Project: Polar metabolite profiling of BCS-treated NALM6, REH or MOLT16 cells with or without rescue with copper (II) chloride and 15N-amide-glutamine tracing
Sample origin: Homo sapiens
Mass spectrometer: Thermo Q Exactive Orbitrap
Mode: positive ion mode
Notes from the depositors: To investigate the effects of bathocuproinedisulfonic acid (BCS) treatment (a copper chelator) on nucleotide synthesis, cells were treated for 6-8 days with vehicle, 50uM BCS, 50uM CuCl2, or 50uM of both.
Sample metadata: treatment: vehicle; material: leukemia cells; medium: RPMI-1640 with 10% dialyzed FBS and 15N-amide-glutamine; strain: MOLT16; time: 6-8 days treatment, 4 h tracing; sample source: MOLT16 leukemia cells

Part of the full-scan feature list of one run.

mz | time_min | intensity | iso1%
706.570 | 1.94 | 3.5e5 | -
243.182 | 1.94 | 3.5e5 | -
352.159 | 1.94 | 3.4e5 | -
717.558 | 1.94 | 3.1e5 | -
556.302 | 1.94 | 2.5e5 | -
78.174 | 1.94 | 2.4e5 | -
85.394 | 1.94 | 2.3e5 | -
237.112 | 1.94 | 2.2e5 | -
255.122 | 1.94 | 1.8e5 | -
209.118 | 1.94 | 1.8e5 | -
681.520 | 1.96 | 5.8e5 | -
779.572 | 1.96 | 5.1e5 | -
689.554 | 1.96 | 4.1e5 | -
721.553 | 1.96 | 3.1e5 | -
862.622 | 1.96 | 2.4e5 | -
87.063 | 1.96 | 2.4e5 | -
650.437 | 1.96 | 2.2e5 | -
401.205 | 1.96 | 2.0e5 | -
373.174 | 1.99 | 3.2e5 | -
209.154 | 1.99 | 2.8e5 | -
501.116 | 1.99 | 2.3e5 | -
453.368 | 1.99 | 1.8e5 | -
240.131 | 1.99 | 1.8e5 | -
193.123 | 1.99 | 1.7e5 | -
308.279 | 1.99 | 1.6e5 | -
293.174 | 1.99 | 1.6e5 | -
181.123 | 1.99 | 1.5e5 | -
105.034 | 2.01 | 5.6e5 | -
369.350 | 2.01 | 3.8e5 | -
266.075 | 2.01 | 3.2e5 | -
544.341 | 2.01 | 3.1e5 | -
288.252 | 2.01 | 2.3e5 | -
167.107 | 2.01 | 1.7e5 | -
276.195 | 2.01 | 1.6e5 | -
388.211 | 2.01 | 1.5e5 | -
522.356 | 2.04 | 7.1e5 | 35
378.986 | 2.04 | 2.6e5 | -
309.226 | 2.04 | 2.5e5 | -
192.139 | 2.04 | 2.0e5 | -
387.192 | 2.04 | 1.7e5 | -
205.109 | 2.04 | 1.5e5 | -
264.078 | 2.06 | 8.6e5 | -
572.334 | 2.06 | 2.2e5 | -
487.099 | 2.06 | 1.3e5 | -
176.071 | 2.08 | 9.9e5 | -
251.185 | 2.08 | 5.4e5 | -
211.097 | 2.08 | 2.3e5 | -
205.159 | 2.08 | 2.1e5 | -
313.142 | 2.08 | 2.0e5 | -
318.053 | 2.08 | 1.8e5 | -
367.334 | 2.08 | 1.8e5 | -
193.159 | 2.08 | 1.6e5 | -
546.357 | 2.08 | 1.5e5 | -
163.133 | 2.11 | 2.8e5 | -
111.067 | 2.11 | 2.6e5 | -
250.062 | 2.11 | 2.3e5 | -
377.165 | 2.11 | 1.9e5 | -
198.186 | 2.13 | 3.3e5 | -
309.125 | 2.13 | 2.8e5 | -
473.083 | 2.13 | 1.4e5 | -
216.196 | 2.16 | 2.3e5 | -
97.064 | 2.16 | 1.8e5 | -
98.048 | 2.16 | 1.8e5 | -
136.062 | 2.16 | 1.4e5 | -
410.325 | 2.18 | 2.0e5 | -
163.148 | 2.18 | 1.5e5 | -
242.175 | 2.18 | 1.5e5 | -
297.134 | 2.18 | 1.1e5 | -
380.035 | 2.21 | 6.9e5 | -
358.367 | 2.21 | 3.2e5 | -
211.169 | 2.21 | 2.0e5 | -
476.306 | 2.21 | 1.8e5 | -
237.169 | 2.21 | 1.8e5 | -
357.277 | 2.21 | 1.5e5 | -
102.091 | 2.21 | 1.5e5 | -
175.148 | 2.21 | 1.3e5 | -
388.253 | 2.23 | 3.3e5 | -
236.047 | 2.23 | 1.8e5 | -
260.258 | 2.23 | 1.7e5 | -
195.138 | 2.23 | 1.5e5 | -
183.102 | 2.23 | 1.4e5 | -
123.100 | 2.23 | 1.3e5 | -
153.091 | 2.23 | 1.2e5 | -
343.294 | 2.26 | 4.5e5 | -
208.170 | 2.26 | 1.6e5 | -
200.184 | 2.26 | 1.1e5 | -
212.165 | 2.28 | 5.9e5 | -
344.226 | 2.28 | 3.6e5 | -
230.175 | 2.28 | 2.9e5 | -
193.144 | 2.28 | 2.9e5 | -
302.242 | 2.28 | 1.9e5 | -
102.055 | 2.28 | 1.7e5 | -
269.137 | 2.28 | 1.1e5 | -
214.180 | 2.30 | 2.9e5 | -
136.040 | 2.30 | 1.3e5 | -
147.092 | 2.33 | 1.8e5 | -
157.136 | 2.33 | 1.6e5 | -
284.294 | 2.33 | 1.4e5 | -
170.118 | 2.33 | 1.4e5 | -
310.110 | 2.35 | 1.7e5 | -
222.032 | 2.38 | 4.8e5 | -
283.174 | 2.38 | 4.3e5 | -
445.051 | 2.43 | 6.2e5 | -
432.085 | 2.43 | 3.4e5 | -
380.166 | 2.43 | 2.3e5 | -
336.064 | 2.45 | 9.7e5 | -
446.992 | 2.45 | 6.7e5 | -
460.082 | 2.45 | 6.5e5 | -
300.200 | 2.45 | 5.3e5 | -
256.175 | 2.45 | 5.3e5 | -
198.149 | 2.45 | 3.3e5 | -
338.097 | 2.45 | 3.2e5 | -
818.635 | 2.45 | 2.6e5 | -
191.093 | 2.47 | 1.0e6 | -
117.066 | 2.47 | 1.0e6 | -
164.082 | 2.47 | 1.0e6 | -
164.093 | 2.47 | 9.6e5 | -
240.063 | 2.47 | 9.3e5 | -
180.088 | 2.47 | 9.2e5 | -
182.093 | 2.47 | 9.1e5 | -
148.087 | 2.47 | 9.0e5 | -
134.071 | 2.47 | 8.8e5 | -
178.098 | 2.47 | 8.8e5 | -
183.124 | 2.47 | 8.7e5 | -
211.119 | 2.47 | 8.6e5 | -
145.097 | 2.47 | 8.6e5 | -
129.102 | 2.47 | 8.4e5 | -
207.124 | 2.47 | 8.3e5 | -
176.093 | 2.47 | 8.2e5 | -
168.077 | 2.47 | 8.2e5 | -
142.061 | 2.47 | 8.1e5 | -
151.087 | 2.47 | 8.1e5 | -
171.088 | 2.47 | 8.0e5 | -
183.088 | 2.47 | 7.9e5 | -
204.124 | 2.47 | 7.8e5 | -
233.114 | 2.47 | 7.8e5 | -
114.066 | 2.47 | 7.7e5 | -
158.093 | 2.47 | 7.7e5 | -
218.103 | 2.47 | 7.7e5 | -
234.135 | 2.47 | 7.5e5 | -
124.051 | 2.47 | 7.5e5 | -
188.093 | 2.47 | 7.4e5 | -
141.066 | 2.47 | 7.4e5 | -
222.135 | 2.47 | 7.4e5 | -
102.066 | 2.47 | 7.4e5 | -
224.114 | 2.47 | 7.4e5 | -
144.113 | 2.47 | 7.1e5 | -
189.114 | 2.47 | 7.1e5 | -
223.119 | 2.47 | 6.9e5 | -
184.108 | 2.47 | 6.8e5 | -
181.072 | 2.47 | 6.8e5 | -
120.068 | 2.47 | 6.7e5 | -
185.104 | 2.47 | 6.7e5 | -
143.082 | 2.47 | 6.6e5 | -
213.099 | 2.47 | 6.5e5 | -
236.114 | 2.47 | 6.5e5 | -
259.129 | 2.47 | 6.5e5 | -
116.082 | 2.47 | 6.4e5 | -
222.099 | 2.47 | 6.3e5 | -
250.129 | 2.47 | 6.3e5 | -
144.077 | 2.47 | 6.2e5 | -
216.124 | 2.47 | 6.1e5 | -
196.120 | 2.47 | 6.1e5 | -
135.067 | 2.47 | 6.1e5 | -
221.103 | 2.47 | 6.0e5 | -
129.066 | 2.47 | 6.0e5 | -
135.055 | 2.47 | 5.9e5 | -
150.066 | 2.47 | 5.8e5 | -
247.130 | 2.47 | 5.8e5 | -
180.113 | 2.47 | 5.8e5 | -
196.108 | 2.47 | 5.8e5 | -
156.113 | 2.47 | 5.6e5 | -
139.062 | 2.47 | 5.6e5 | -
169.072 | 2.47 | 5.6e5 | -
89.071 | 2.47 | 5.6e5 | -
182.104 | 2.47 | 5.5e5 | -
214.109 | 2.47 | 5.4e5 | -
172.108 | 2.47 | 5.3e5 | -
177.077 | 2.47 | 5.3e5 | -
245.114 | 2.47 | 5.2e5 | -
248.114 | 2.47 | 5.1e5 | -
172.072 | 2.47 | 5.1e5 | -
238.130 | 2.47 | 5.1e5 | -
194.093 | 2.47 | 4.9e5 | -
207.088 | 2.47 | 4.8e5 | -
180.077 | 2.47 | 4.7e5 | -
229.119 | 2.47 | 4.7e5 | -
154.061 | 2.47 | 4.6e5 | -
180.125 | 2.47 | 4.6e5 | -
204.088 | 2.47 | 4.4e5 | -
262.129 | 2.47 | 4.4e5 | -
147.055 | 2.47 | 4.3e5 | -
203.104 | 2.47 | 4.2e5 | -
192.088 | 2.47 | 4.2e5 | -
127.050 | 2.47 | 4.1e5 | -
206.140 | 2.47 | 4.1e5 | -
231.135 | 2.47 | 4.1e5 | -
208.108 | 2.47 | 4.1e5 | -
199.119 | 2.47 | 4.0e5 | -
252.109 | 2.47 | 4.0e5 | -
